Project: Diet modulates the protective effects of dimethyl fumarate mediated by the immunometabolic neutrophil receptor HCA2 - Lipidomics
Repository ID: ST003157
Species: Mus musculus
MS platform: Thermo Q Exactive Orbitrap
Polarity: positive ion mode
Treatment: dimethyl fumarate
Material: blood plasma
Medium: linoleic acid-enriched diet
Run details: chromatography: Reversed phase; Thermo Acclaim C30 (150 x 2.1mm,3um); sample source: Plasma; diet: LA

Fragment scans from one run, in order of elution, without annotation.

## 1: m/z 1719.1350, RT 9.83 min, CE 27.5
mz,abundance [%]
146.982,43
184.074,41
197.846,8
627.538,20
647.512,18
648.517,15
649.515,100
773.512,37
832.592,47
1085.282,15

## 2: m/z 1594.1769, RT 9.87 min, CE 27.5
mz,abundance [%]
125.000,3
184.074,100
185.077,2
198.090,2
784.587,2
810.604,2

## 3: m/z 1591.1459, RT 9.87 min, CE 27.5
mz,abundance [%]
146.982,55
184.074,61
601.521,14
602.526,9
623.503,100
624.506,49
747.497,39
748.501,20
806.568,30
807.573,20

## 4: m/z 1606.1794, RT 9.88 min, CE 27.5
mz,abundance [%]
125.000,3
146.982,4
184.074,100
185.079,1
198.090,3
528.352,2
623.507,3
624.510,2
649.522,4
1350.334,1

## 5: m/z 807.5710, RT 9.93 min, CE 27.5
mz,abundance [%]
86.097,19
91.951,2
146.982,43
184.074,100
185.077,2
313.275,2
602.524,5
623.501,5
624.506,31
748.498,5

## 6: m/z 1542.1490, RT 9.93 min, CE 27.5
mz,abundance [%]
125.000,3
184.074,100
198.090,1
758.571,2
784.586,1

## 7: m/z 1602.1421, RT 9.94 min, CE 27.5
mz,abundance [%]
146.982,62
184.074,100
601.528,15
623.503,70
635.502,59
649.525,11
747.503,17
759.496,30
806.573,19
818.576,17

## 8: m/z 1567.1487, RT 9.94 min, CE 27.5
mz,abundance [%]
146.982,4
184.074,100
185.077,5
198.090,2
283.733,2
449.071,2
541.196,2
834.873,3
1202.300,2
1394.364,3

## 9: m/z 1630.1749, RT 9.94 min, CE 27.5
mz,abundance [%]
146.982,23
184.074,100
623.508,16
636.508,7
649.525,17
650.526,16
674.532,8
747.500,12
806.574,11
1398.846,8

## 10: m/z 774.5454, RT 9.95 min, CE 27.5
mz,abundance [%]
60.081,1
86.097,4
91.948,1
125.000,1
146.982,1
184.074,100
185.078,26
186.079,9
385.275,4
390.277,1

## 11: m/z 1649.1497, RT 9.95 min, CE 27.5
mz,abundance [%]
125.000,5
146.982,6
184.074,100
185.077,9
239.193,2
240.925,2
623.509,5
649.516,4
1299.410,4
1528.169,3

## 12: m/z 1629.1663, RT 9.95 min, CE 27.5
mz,abundance [%]
146.982,68
184.074,100
623.508,58
636.515,26
649.519,60
650.527,28
673.518,31
773.510,29
806.574,35
833.589,27

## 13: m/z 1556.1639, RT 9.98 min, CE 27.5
mz,abundance [%]
125.000,3
146.982,5
184.074,100
623.506,5
624.505,2
649.520,5
673.517,2
748.503,2
773.521,3
1478.776,2

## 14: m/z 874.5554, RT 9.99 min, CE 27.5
mz,abundance [%]
86.097,29
91.953,10
138.010,3
146.982,68
184.074,3
313.274,4
601.522,17
623.503,100
747.495,32
806.568,19

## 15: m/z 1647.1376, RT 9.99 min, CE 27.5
mz,abundance [%]
125.000,5
146.982,3
184.074,100
185.078,2
650.518,3
784.600,3
902.937,3
1238.314,3
1238.604,3
1271.690,3

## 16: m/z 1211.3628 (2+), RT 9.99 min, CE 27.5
mz,abundance [%]
601.522,18
623.504,100
624.506,27
649.522,71
747.497,58
773.513,34
806.569,60
832.584,27
1631.767,15
1751.981,14

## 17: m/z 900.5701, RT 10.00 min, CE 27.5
mz,abundance [%]
86.097,31
91.953,38
146.982,84
210.070,6
339.291,6
504.779,6
627.532,18
649.519,100
773.510,38
832.589,24

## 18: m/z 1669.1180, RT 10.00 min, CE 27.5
mz,abundance [%]
146.982,40
184.074,90
420.452,14
623.502,100
649.522,22
650.516,19
747.494,34
806.573,42
969.856,18
1543.992,17

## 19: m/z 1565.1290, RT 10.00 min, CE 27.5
mz,abundance [%]
146.982,19
184.074,100
185.077,7
597.493,7
623.506,15
624.506,9
649.527,8
1292.974,7
1296.275,7
1330.477,8

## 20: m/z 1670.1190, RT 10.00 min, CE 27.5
mz,abundance [%]
146.982,51
184.074,100
243.759,14
304.554,14
442.668,14
623.502,80
624.507,43
747.498,44
806.570,30
807.570,19

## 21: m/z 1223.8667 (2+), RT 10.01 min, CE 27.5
mz,abundance [%]
561.452,9
623.504,15
649.521,20
685.438,100
685.554,6
686.442,10
747.506,7
773.512,8
806.568,5
832.584,10

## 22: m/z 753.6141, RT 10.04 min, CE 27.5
mz,abundance [%]
86.097,3
125.000,1
184.074,100

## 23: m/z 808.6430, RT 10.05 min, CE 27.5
mz,abundance [%]
86.097,5
125.000,1
146.982,2
184.074,100
625.510,2

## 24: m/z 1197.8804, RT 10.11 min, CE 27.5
mz,abundance [%]
86.097,2
91.954,1
146.983,3
535.435,3
685.438,100
686.452,1
726.465,2

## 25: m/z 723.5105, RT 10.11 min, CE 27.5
mz,abundance [%]
55.029,6
57.070,2
60.056,2
383.143,2
439.205,17
495.268,100
551.330,78
607.393,35
663.456,6

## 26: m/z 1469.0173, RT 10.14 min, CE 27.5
mz,abundance [%]
146.982,87
184.074,24
601.519,18
602.518,15
623.502,100
624.506,60
747.496,31
748.492,28
806.564,32
807.566,20

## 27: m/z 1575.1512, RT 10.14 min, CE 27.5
mz,abundance [%]
146.982,99
184.074,100
607.514,59
608.512,28
623.499,76
624.505,40
731.505,81
732.508,64
747.495,40
806.582,32

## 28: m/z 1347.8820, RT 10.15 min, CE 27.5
mz,abundance [%]
146.983,3
156.903,3
618.134,2
685.438,100
908.661,3
1168.183,3
1205.213,3

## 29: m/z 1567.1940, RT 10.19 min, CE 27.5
mz,abundance [%]
125.000,2
146.983,4
184.074,100
185.077,7
198.090,2
611.506,3
612.512,2
623.504,2
794.594,2
795.587,2

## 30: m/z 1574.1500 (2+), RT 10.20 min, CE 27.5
mz,abundance [%]
585.526,10
601.522,10
607.508,27
623.502,94
624.507,11
731.501,100
732.501,11
747.497,49
790.575,72
806.573,59

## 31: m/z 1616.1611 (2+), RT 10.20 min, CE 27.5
mz,abundance [%]
601.520,10
623.503,100
624.509,10
649.519,89
731.502,14
747.494,70
773.513,52
806.570,78
807.573,17
832.586,68

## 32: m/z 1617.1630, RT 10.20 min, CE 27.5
mz,abundance [%]
146.982,61
184.074,44
623.502,100
624.508,53
649.518,67
650.524,36
747.501,30
773.513,27
806.567,38
832.594,26

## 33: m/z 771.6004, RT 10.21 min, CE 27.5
mz,abundance [%]
60.081,1
86.097,4
91.950,3
104.107,1
125.001,1
184.074,100
185.077,28
186.078,20
187.083,2

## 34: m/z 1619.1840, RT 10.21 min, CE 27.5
mz,abundance [%]
146.982,12
184.074,100
185.077,4
623.505,16
624.509,9
625.508,4
650.526,4
747.497,7
806.573,4
807.577,4

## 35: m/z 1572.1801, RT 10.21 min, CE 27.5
mz,abundance [%]
125.000,2
146.982,7
184.074,100
185.077,16
186.079,6
198.089,3
623.503,10
624.505,6
747.495,4
806.583,3

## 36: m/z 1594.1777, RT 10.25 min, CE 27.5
mz,abundance [%]
125.000,3
146.982,1
184.074,100
198.090,2
623.505,1
624.506,2
784.589,2
810.602,2

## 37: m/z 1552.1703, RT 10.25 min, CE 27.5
mz,abundance [%]
125.000,3
184.074,100
185.077,5
198.090,2
768.593,1
769.599,1

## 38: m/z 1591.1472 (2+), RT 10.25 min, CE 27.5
mz,abundance [%]
313.275,5
601.521,10
602.523,5
623.503,100
624.506,53
747.496,59
748.499,34
806.570,73
807.573,46
808.576,4

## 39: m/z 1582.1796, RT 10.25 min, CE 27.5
mz,abundance [%]
125.000,3
146.982,3
184.074,100
185.077,4
198.090,2
623.504,7
731.500,2
747.492,3
784.596,2
806.581,2

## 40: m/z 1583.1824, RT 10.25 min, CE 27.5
mz,abundance [%]
125.000,3
146.982,6
184.074,100
185.078,6
198.089,3
623.503,11
624.507,5
731.499,3
747.494,5
806.570,4

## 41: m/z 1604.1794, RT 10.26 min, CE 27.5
mz,abundance [%]
146.982,24
184.074,100
623.503,46
624.508,20
649.517,15
650.522,6
747.497,17
748.500,8
806.570,15
807.571,7

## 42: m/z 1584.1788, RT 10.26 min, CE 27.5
mz,abundance [%]
125.000,3
146.982,9
184.074,100
185.077,10
198.090,4
623.504,21
624.506,6
747.498,9
806.572,6
807.576,3

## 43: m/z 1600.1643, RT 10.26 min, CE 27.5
mz,abundance [%]
146.982,40
184.074,100
623.503,94
624.512,23
633.522,34
649.518,22
747.498,30
757.522,47
806.571,29
816.594,16

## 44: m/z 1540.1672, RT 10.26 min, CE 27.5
mz,abundance [%]
125.001,2
157.237,1
184.074,100
185.078,2
198.090,2
284.556,2
572.683,2
677.306,2
757.826,2
768.591,2

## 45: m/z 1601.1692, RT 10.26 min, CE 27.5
mz,abundance [%]
146.982,66
184.074,69
623.503,100
624.504,46
633.522,42
634.530,39
747.500,27
757.520,56
758.521,47
806.572,32

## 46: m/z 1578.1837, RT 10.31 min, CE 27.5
mz,abundance [%]
125.000,3
146.983,2
184.074,100
198.089,2
611.509,1
623.503,4
784.590,2
794.604,2
806.581,1

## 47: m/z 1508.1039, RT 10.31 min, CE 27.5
mz,abundance [%]
125.000,4
131.010,1
184.074,100
350.852,1
784.582,3
1430.745,1

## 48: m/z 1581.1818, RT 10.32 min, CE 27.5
mz,abundance [%]
125.001,4
146.982,3
184.074,100
185.077,13
186.078,3
198.090,2
623.503,7
624.508,3
625.511,2
747.501,2

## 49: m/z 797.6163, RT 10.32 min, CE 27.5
mz,abundance [%]
60.081,1
86.097,5
91.953,1
104.107,1
125.000,1
184.074,100
185.078,22
186.078,11
187.081,2

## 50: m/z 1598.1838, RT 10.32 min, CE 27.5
mz,abundance [%]
125.000,3
146.982,9
184.074,100
185.078,15
186.078,6
623.500,12
624.506,6
649.519,5
747.501,5
806.571,4

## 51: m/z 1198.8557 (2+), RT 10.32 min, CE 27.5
mz,abundance [%]
313.275,4
491.255,3
601.519,10
623.503,100
624.507,31
747.497,52
748.496,14
806.570,50
807.571,19
957.145,2

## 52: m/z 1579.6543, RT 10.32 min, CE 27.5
mz,abundance [%]
125.000,3
146.982,2
184.074,100
185.077,6
198.089,2
623.503,6
624.508,2
747.495,2
785.599,1
806.572,2

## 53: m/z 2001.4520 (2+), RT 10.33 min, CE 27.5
mz,abundance [%]
623.504,100
624.506,28
649.518,31
673.518,28
747.497,57
748.498,21
797.516,20
806.568,85
807.574,46
832.585,30

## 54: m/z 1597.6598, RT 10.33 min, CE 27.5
mz,abundance [%]
125.000,3
146.982,3
184.074,100
185.078,16
186.079,5
198.090,2
623.502,4
624.512,2
649.524,2
747.507,2

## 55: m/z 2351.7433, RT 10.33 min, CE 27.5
mz,abundance [%]
184.074,100
338.662,5
623.509,12
624.511,5
784.589,8
796.228,6
814.904,6
1352.673,6
1446.374,6
1683.203,5

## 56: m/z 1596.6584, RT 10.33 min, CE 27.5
mz,abundance [%]
125.000,3
184.074,100
185.077,12
186.078,2
198.090,2
623.505,2
785.591,1
811.617,1

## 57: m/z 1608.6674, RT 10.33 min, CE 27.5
mz,abundance [%]
125.000,2
146.982,4
184.074,100
185.077,7
198.090,2
623.507,6
624.508,3
649.519,4
673.515,2
747.500,3

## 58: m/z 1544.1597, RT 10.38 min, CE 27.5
mz,abundance [%]
125.000,3
184.074,100
185.077,1
198.089,1
914.398,1

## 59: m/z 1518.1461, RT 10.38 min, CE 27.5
mz,abundance [%]
125.000,3
184.074,100
198.090,2
734.566,1
784.580,2

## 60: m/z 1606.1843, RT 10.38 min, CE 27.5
mz,abundance [%]
125.000,3
146.982,4
184.074,100
185.077,4
198.090,2
623.506,3
624.509,4
649.523,2
673.520,2
747.498,1

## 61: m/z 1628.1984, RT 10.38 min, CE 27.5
mz,abundance [%]
146.982,9
184.074,100
198.089,3
623.510,8
649.519,5
673.518,12
747.503,5
794.607,3
797.512,4
856.587,3

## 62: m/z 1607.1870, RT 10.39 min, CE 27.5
mz,abundance [%]
125.000,3
146.982,2
184.074,100
185.077,7
198.089,2
623.503,3
673.512,2
674.521,1
683.557,1
871.673,2

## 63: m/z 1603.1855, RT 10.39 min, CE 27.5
mz,abundance [%]
125.000,3
146.981,5
184.074,100
185.077,4
623.506,6
624.510,2
649.523,4
673.523,5
747.501,4
806.568,4

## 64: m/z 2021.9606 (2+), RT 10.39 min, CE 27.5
mz,abundance [%]
623.503,100
624.508,48
649.516,55
673.519,84
747.495,62
797.511,50
806.571,93
807.567,44
832.582,42
856.585,63

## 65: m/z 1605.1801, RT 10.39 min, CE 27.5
mz,abundance [%]
146.982,8
184.074,100
185.078,7
198.089,3
623.506,9
624.508,4
649.518,5
673.521,6
674.526,3
747.499,3

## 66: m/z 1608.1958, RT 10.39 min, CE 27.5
mz,abundance [%]
125.000,3
146.982,4
184.074,100
185.078,9
186.079,2
403.296,2
623.508,5
673.515,3
917.795,2
960.148,2

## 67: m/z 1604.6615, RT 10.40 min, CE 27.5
mz,abundance [%]
125.000,3
146.982,7
184.074,100
185.078,4
198.090,4
623.500,8
624.510,3
649.523,5
673.527,6
806.582,3

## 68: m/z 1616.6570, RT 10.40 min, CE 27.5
mz,abundance [%]
146.982,55
184.074,73
623.502,100
624.510,19
649.518,71
673.519,37
747.496,26
773.516,29
806.568,24
832.587,20

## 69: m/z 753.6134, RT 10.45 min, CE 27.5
mz,abundance [%]
60.081,1
86.097,11
91.953,3
125.000,1
146.982,6
184.074,100
570.525,24
694.517,8

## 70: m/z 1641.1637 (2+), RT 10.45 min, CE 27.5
mz,abundance [%]
623.502,67
673.520,100
674.523,47
747.497,38
797.510,64
798.514,38
806.574,35
807.570,30
856.584,46
857.589,45

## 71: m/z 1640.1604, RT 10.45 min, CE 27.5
mz,abundance [%]
146.982,31
184.074,21
623.503,65
651.538,9
673.520,100
747.502,21
797.514,37
806.573,15
856.591,20
1242.117,6

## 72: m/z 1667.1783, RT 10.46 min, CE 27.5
mz,abundance [%]
146.982,58
184.074,80
649.518,87
650.522,45
673.519,100
674.522,60
773.514,26
797.507,34
798.522,27
832.593,17

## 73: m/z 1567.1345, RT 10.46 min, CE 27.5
mz,abundance [%]
146.982,25
184.074,100
185.078,7
573.491,6
599.504,8
623.505,11
624.503,7
649.517,10
650.525,8
723.504,6

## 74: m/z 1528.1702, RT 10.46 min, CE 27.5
mz,abundance [%]
125.000,4
146.983,3
184.074,100
198.090,2
243.142,2
367.015,2
422.151,2
432.460,2
653.360,2
745.415,2

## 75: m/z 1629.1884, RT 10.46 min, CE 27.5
mz,abundance [%]
146.982,18
184.074,100
198.090,6
599.510,7
623.503,7
649.522,7
673.518,24
674.525,10
797.514,10
856.592,5

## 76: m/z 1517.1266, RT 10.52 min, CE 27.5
mz,abundance [%]
146.982,59
184.074,100
573.488,15
574.492,11
599.503,20
600.503,12
697.486,11
723.492,12
756.551,14
782.576,14

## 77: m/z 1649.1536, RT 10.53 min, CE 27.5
mz,abundance [%]
125.000,3
184.074,100
760.593,2
954.741,1
1239.979,1

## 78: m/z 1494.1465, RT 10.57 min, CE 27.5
mz,abundance [%]
104.107,1
125.000,3
184.074,100
198.090,2
734.572,2
760.588,2

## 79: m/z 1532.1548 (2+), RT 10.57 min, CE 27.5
mz,abundance [%]
504.346,16
577.520,23
599.503,60
600.505,28
723.496,68
724.497,24
760.587,45
761.593,20
782.570,100
783.574,52

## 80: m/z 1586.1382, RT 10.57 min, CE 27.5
mz,abundance [%]
125.000,3
184.074,100
185.077,5
760.592,2
966.617,1

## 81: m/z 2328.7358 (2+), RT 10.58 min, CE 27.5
mz,abundance [%]
577.520,11
599.503,41
600.506,17
723.499,47
724.495,21
760.594,14
761.592,9
782.570,100
783.576,28
808.590,9

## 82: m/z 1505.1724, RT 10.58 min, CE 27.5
mz,abundance [%]
104.107,2
125.000,4
175.884,2
184.074,100
185.077,6
198.090,2
236.385,2
304.729,2
744.589,3
1039.469,2

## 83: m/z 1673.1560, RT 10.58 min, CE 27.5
mz,abundance [%]
125.000,4
184.074,100
185.077,5
441.313,3
507.271,3
507.335,4
983.030,3
983.236,3
1096.189,3
1598.527,3

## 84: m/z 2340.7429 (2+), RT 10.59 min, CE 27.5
mz,abundance [%]
577.519,11
599.508,43
600.508,20
723.500,51
724.500,14
782.569,100
783.571,41
797.512,11
856.586,14
2421.544,11

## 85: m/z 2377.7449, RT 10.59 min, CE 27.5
mz,abundance [%]
184.074,75
238.776,55
265.423,62
267.564,55
310.600,55
654.429,78
673.527,100
682.251,66
723.498,79
1598.102,80

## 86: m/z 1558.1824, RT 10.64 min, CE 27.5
mz,abundance [%]
125.000,3
184.074,100
184.098,2
185.078,7
198.089,1
200.628,1
255.638,1
303.085,1
936.344,2
1116.036,2

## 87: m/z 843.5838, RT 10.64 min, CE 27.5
mz,abundance [%]
91.949,100
91.955,43
97.868,10
602.060,12
608.818,18
641.634,13

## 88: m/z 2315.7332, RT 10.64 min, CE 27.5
mz,abundance [%]
184.074,100
198.089,20
577.520,35
599.503,96
600.510,21
625.521,22
723.495,75
724.501,18
782.569,97
783.569,33

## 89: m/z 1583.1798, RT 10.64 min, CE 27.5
mz,abundance [%]
125.000,4
164.480,3
184.074,100
185.077,7
228.475,3
308.326,3
452.786,4
479.921,4
893.798,4
1485.566,4

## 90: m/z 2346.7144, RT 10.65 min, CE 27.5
mz,abundance [%]
181.317,4
184.074,100
185.078,5
355.111,4
407.748,4
554.852,5
760.600,9
1060.576,5
1547.629,5
2052.851,6

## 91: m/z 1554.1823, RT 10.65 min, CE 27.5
mz,abundance [%]
146.382,3
184.074,100
198.091,4
243.849,4
821.908,7
993.849,7
1092.675,6

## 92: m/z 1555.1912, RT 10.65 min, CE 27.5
mz,abundance [%]
146.982,10
184.074,100
185.078,6
191.616,4
321.029,5
395.497,5
492.599,6
599.506,12
1024.147,7
1260.711,7

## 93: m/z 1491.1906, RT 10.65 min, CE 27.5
mz,abundance [%]
125.001,4
184.074,100
350.344,3
610.320,3
705.460,3
762.987,3

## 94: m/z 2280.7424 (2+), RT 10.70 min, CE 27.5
mz,abundance [%]
496.341,2
760.588,100
761.591,26
762.594,2
774.602,5
775.605,2
943.663,1
1520.170,26
1521.170,17
1522.171,2

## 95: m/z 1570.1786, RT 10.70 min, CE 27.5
mz,abundance [%]
125.000,3
146.982,6
184.074,100
198.090,2
599.508,2
600.512,3
625.521,2
626.522,4
782.574,2
810.605,3

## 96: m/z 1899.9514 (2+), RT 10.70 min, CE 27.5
mz,abundance [%]
308.069,2
496.343,2
760.587,100
761.591,29
762.593,5
774.609,4
1497.671,2
1520.169,21
1521.172,16
1522.177,2

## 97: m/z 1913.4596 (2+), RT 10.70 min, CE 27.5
mz,abundance [%]
599.503,27
600.508,20
723.496,29
724.499,21
760.587,100
761.592,33
782.570,52
783.574,48
786.599,22
1520.177,22

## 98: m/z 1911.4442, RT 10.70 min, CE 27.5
mz,abundance [%]
146.982,13
184.074,100
198.090,4
577.520,9
599.503,25
600.503,5
723.496,23
760.585,7
782.569,27
783.575,5

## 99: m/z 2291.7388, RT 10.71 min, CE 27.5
mz,abundance [%]
184.074,100
198.090,6
577.519,8
599.503,22
600.506,6
723.495,20
724.502,5
760.590,9
782.571,29
783.573,9

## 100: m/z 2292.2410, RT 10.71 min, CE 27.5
mz,abundance [%]
184.074,100
198.089,8
577.521,6
599.503,24
600.506,6
723.496,18
724.494,7
760.587,9
782.570,30
783.572,12

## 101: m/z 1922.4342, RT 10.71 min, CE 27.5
mz,abundance [%]
146.982,55
184.074,18
198.089,15
577.522,45
599.503,100
600.505,21
723.496,78
724.506,10
782.569,88
783.572,17

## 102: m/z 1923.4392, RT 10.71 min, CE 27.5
mz,abundance [%]
146.982,59
184.074,29
198.090,13
577.521,36
599.503,100
600.506,37
723.496,61
724.501,26
782.569,72
783.573,32

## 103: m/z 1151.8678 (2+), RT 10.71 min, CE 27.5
mz,abundance [%]
184.074,100
284.699,7
411.660,8
581.364,7
599.506,15
723.494,17
760.591,8
782.569,23
979.620,9
1333.402,9

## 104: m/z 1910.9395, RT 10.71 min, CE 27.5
mz,abundance [%]
146.982,12
184.074,100
198.089,7
577.522,6
599.505,25
600.508,5
723.497,18
760.590,7
782.570,22
783.580,3

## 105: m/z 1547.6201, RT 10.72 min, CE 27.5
mz,abundance [%]
125.000,3
184.074,100
185.077,7
198.090,2
760.586,1
761.589,1
786.601,1
787.607,2

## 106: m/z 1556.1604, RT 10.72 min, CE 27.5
mz,abundance [%]
146.982,100
184.074,79
577.520,33
599.504,93
600.510,29
625.519,29
723.494,49
749.511,18
782.571,56
783.578,22

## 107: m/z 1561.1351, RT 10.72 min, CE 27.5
mz,abundance [%]
184.074,100
185.078,9
198.090,17
342.542,10
356.923,8
504.349,27
505.354,9
520.511,9
1431.041,13
1455.085,13

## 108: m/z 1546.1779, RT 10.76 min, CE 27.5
mz,abundance [%]
125.000,3
184.074,100
198.090,2
760.588,3
786.603,3

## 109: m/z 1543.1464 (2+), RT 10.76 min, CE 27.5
mz,abundance [%]
467.256,3
577.520,27
578.526,14
599.503,82
600.506,49
723.496,68
724.500,46
782.570,100
783.573,72
1543.145,5

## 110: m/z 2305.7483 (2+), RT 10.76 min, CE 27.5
mz,abundance [%]
599.503,46
600.505,28
723.495,56
724.502,31
760.588,64
782.569,100
783.573,73
784.576,24
786.605,23
808.587,18

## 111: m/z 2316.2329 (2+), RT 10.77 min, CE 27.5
mz,abundance [%]
577.520,13
599.503,47
600.508,13
625.516,11
723.496,55
724.501,19
749.512,11
782.570,100
783.573,39
808.584,20

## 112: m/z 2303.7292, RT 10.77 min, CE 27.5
mz,abundance [%]
184.074,46
198.090,15
577.520,30
578.523,13
599.503,98
600.507,44
723.496,69
724.500,32
782.569,100
783.573,49

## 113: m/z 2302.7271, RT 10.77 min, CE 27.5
mz,abundance [%]
184.074,29
198.089,14
577.520,33
578.526,6
599.503,90
600.504,20
723.497,75
724.499,19
782.570,100
783.571,24

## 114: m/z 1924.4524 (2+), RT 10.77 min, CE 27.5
mz,abundance [%]
577.521,15
599.504,58
600.506,24
723.495,56
724.499,27
760.589,22
782.570,100
783.573,52
784.575,15
808.582,17

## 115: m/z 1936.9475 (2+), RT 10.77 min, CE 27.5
mz,abundance [%]
577.521,16
599.503,60
600.505,28
625.520,18
723.495,58
724.499,31
782.570,100
783.572,53
808.585,27
809.586,16

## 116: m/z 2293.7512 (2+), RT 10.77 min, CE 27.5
mz,abundance [%]
723.499,16
760.586,100
761.591,32
774.598,10
782.566,36
783.575,25
786.602,11
1520.176,22
1521.181,12
4101.288,10

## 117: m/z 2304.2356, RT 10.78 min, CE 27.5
mz,abundance [%]
184.074,85
198.090,19
577.521,28
578.527,13
599.502,100
600.506,47
723.496,71
724.501,40
782.570,90
783.573,55

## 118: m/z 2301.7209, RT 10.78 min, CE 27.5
mz,abundance [%]
184.074,66
198.090,19
577.519,31
599.504,89
723.496,61
782.568,100
783.586,12
1083.842,10
1135.531,9
1172.503,11
